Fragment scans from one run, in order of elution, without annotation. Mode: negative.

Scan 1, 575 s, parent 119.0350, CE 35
> 20 %	59.0135

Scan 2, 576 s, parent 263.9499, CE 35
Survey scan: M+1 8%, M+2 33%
> 20 %	59.0136, 119.9073, 161.9178
≤ 20 %	79.9572, 61.9881, 166.0777, 80.9649, 106.9804, 100.9334, 148.1765, 145.0445, 63.0700, 138.9805

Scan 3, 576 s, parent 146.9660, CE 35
> 20 %	61.9881

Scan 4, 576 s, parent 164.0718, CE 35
> 20 %	72.0088, 147.0448
≤ 20 %	164.0713, 91.0551, 41.9982, 148.0483, 51.9182, 82.8990, 60.9979, 84.1075, 94.0837, 68.0844

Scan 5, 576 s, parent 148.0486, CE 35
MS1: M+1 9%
> 20 %	103.9563, 148.0481, 59.0136, 61.9881
≤ 20 %	76.9959, 124.0557, 67.0615, 89.0211, 65.9922

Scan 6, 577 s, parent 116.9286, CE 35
> 20 %	99.9255, 116.9282
≤ 20 %	59.0136

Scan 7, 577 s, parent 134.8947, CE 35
> 20 %	134.8943, 99.9255

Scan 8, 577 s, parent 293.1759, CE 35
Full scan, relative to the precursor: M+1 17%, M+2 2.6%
> 20 %	221.1543, 236.1051, 220.1466, 193.1594, 136.0890, 118.9075, 61.9881
≤ 20 %	192.1153, 71.0136, 119.9153, 116.9283, 232.9250, 293.1755, 177.0919, 96.9599, 210.9659, 214.9144, 274.8802

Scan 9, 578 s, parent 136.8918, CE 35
> 20 %	136.8914, 99.9255
≤ 20 %	93.0343, 101.9239, 76.9698, 59.0135, 94.9803

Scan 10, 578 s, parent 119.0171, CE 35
> 20 %	59.0136

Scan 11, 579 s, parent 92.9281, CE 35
> 20 %	59.0136, 92.9277, 65.0142, 60.0169
≤ 20 %	65.9982, 64.0064, 85.9527

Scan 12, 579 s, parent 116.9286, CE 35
> 20 %	100.9257, 59.0136
≤ 20 %	109.8649, 71.0498, 66.9458, 77.9134

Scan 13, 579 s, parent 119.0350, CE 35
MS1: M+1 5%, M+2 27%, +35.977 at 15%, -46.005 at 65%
> 20 %	59.0136

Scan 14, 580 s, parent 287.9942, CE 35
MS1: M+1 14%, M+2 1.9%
> 20 %	59.0136
≤ 20 %	143.9517, 203.9727, 227.9728

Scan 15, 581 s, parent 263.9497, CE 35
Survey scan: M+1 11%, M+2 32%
> 20 %	59.0136, 119.9072, 161.9177, 79.9570
≤ 20 %	166.0780, 106.9804, 161.9081, 150.0223, 80.9650, 203.9282, 61.9883, 62.9374, 169.9013, 118.1565, 45.9326, 67.0375

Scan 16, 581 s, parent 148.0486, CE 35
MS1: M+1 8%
> 20 %	103.9564, 148.0479
≤ 20 %	59.0136, 62.9851, 61.9881, 141.1533, 47.9324

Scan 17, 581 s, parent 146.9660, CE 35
> 20 %	61.9881

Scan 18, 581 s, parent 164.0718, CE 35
> 20 %	72.0088, 147.0448, 164.0713, 41.9982
≤ 20 %	91.0552, 148.0481, 61.9883, 94.9305, 81.0209, 46.9117

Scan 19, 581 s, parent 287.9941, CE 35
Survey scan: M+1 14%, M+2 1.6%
> 20 %	59.0136
≤ 20 %	60.0169, 232.9243, 61.9881, 214.9136

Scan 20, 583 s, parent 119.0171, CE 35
> 20 %	59.0136

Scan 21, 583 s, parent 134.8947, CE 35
> 20 %	134.8943, 99.9255
≤ 20 %	75.0085, 92.0264

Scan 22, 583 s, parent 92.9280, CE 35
> 20 %	59.0136, 92.9278, 65.0142, 64.0064, 60.0169, 65.9983
≤ 20 %	48.9067, 81.9707

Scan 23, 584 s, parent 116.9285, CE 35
> 20 %	99.9255, 116.9282
≤ 20 %	59.0136, 75.0085, 73.0292

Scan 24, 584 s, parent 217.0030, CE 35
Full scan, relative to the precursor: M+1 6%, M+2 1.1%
> 20 %	59.0136
≤ 20 %	174.9921, 116.9283

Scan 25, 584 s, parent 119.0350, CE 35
> 20 %	59.0135

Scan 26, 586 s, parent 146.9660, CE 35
> 20 %	61.9881

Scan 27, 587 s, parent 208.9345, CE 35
> 20 %	68.9955, 59.0135, 92.9277, 154.9470, 112.9853, 149.1525, 78.9588
≤ 20 %	142.9918, 55.9306

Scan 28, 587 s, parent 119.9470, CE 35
> 20 %	59.0136, 60.0169
≤ 20 %	61.9881

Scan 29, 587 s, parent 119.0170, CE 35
> 20 %	59.0136

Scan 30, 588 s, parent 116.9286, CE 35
> 20 %	100.9256, 59.0135

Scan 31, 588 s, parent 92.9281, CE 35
> 20 %	59.0136, 65.0143, 92.9277
≤ 20 %	60.0169, 64.0064, 65.9983, 70.8862, 76.0128, 58.0722, 44.9979

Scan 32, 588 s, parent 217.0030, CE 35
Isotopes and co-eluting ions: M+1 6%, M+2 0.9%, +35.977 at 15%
> 20 %	59.0135
≤ 20 %	174.9921, 132.9815

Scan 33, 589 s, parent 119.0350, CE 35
> 20 %	59.0136

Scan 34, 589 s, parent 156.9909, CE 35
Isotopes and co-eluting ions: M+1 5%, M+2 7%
> 20 %	59.0136
≤ 20 %	112.9222

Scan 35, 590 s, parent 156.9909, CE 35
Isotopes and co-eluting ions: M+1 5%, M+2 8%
> 20 %	59.0136
≤ 20 %	114.9199, 61.0178

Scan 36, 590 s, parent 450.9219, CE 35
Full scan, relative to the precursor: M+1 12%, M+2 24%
> 20 %	156.9907, 59.0136

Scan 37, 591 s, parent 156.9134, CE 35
> 20 %	59.0136

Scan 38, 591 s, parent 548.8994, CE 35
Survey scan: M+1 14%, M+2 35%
> 20 %	156.9907
≤ 20 %	254.9679, 157.9940

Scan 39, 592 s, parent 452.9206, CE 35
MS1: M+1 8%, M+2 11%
> 20 %	59.0136, 156.9907, 158.9888

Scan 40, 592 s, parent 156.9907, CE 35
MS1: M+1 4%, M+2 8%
> 20 %	59.0136
≤ 20 %	61.0178

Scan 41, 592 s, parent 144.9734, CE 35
> 20 %	44.9979, 59.0136
≤ 20 %	47.0021, 61.0178

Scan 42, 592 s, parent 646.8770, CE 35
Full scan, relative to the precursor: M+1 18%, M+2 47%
> 20 %	156.9907
≤ 20 %	352.9444, 254.9676

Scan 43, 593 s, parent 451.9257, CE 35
> 20 %	59.0136, 156.9907, 157.9941
≤ 20 %	158.9888, 60.0169

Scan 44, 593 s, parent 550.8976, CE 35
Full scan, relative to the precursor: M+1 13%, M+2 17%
> 20 %	156.9906, 158.9887
≤ 20 %	157.9940, 254.9680, 256.9663

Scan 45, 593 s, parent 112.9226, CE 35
> 20 %	68.9955
≤ 20 %	41.9982

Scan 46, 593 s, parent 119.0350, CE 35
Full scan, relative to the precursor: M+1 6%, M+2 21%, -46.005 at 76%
> 20 %	59.0136

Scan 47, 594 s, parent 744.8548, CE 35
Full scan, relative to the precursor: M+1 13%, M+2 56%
> 20 %	156.9905, 352.9444
≤ 20 %	254.9674, 450.9216

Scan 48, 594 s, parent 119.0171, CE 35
> 20 %	59.0136

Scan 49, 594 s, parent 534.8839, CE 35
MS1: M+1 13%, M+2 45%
> 20 %	156.9907, 142.9750
≤ 20 %	141.0167, 240.9523, 254.9680, 157.9941, 338.9300

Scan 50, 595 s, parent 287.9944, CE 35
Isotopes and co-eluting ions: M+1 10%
> 20 %	59.0135
≤ 20 %	143.9516

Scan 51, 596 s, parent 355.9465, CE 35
> 20 %	59.0136, 60.0169
≤ 20 %	61.9881, 158.9886, 156.9905, 157.9939, 159.9919, 320.7024, 122.9353, 218.1216, 158.9426, 118.1549

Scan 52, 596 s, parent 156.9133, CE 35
> 20 %	59.0136

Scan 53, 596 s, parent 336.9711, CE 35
> 20 %	59.0136, 141.0166
≤ 20 %	321.7679, 83.0095, 127.9170, 197.8933, 307.9704, 197.1157

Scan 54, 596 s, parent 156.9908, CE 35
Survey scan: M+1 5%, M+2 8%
> 20 %	59.0136

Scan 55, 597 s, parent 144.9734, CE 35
> 20 %	44.9979, 59.0136
≤ 20 %	47.0021, 61.0178

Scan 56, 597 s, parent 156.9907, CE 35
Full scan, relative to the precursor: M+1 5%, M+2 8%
> 20 %	59.0136
≤ 20 %	61.0178, 114.9199

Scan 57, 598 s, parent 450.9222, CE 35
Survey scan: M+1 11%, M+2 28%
> 20 %	59.0136, 156.9907

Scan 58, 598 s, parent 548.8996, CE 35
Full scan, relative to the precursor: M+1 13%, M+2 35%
> 20 %	156.9906
≤ 20 %	254.9680, 157.9941

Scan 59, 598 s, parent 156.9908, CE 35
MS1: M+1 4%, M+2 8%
> 20 %	59.0136
≤ 20 %	61.0178, 114.9199

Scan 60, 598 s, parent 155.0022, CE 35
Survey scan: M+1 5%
> 20 %	59.0136

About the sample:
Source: Homo sapiens
MS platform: Thermo Orbitrap Fusion Lumos Tribrid
Preparation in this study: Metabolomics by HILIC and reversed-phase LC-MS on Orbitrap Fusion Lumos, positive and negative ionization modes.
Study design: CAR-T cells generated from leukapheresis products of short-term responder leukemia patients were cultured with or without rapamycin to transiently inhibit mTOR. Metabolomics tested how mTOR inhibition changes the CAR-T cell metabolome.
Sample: material: CAR-T cells; method: HILIC negative mode; health: leukemia, short-term responder to CD19 CAR T therapy; treatment: untreated control
Project: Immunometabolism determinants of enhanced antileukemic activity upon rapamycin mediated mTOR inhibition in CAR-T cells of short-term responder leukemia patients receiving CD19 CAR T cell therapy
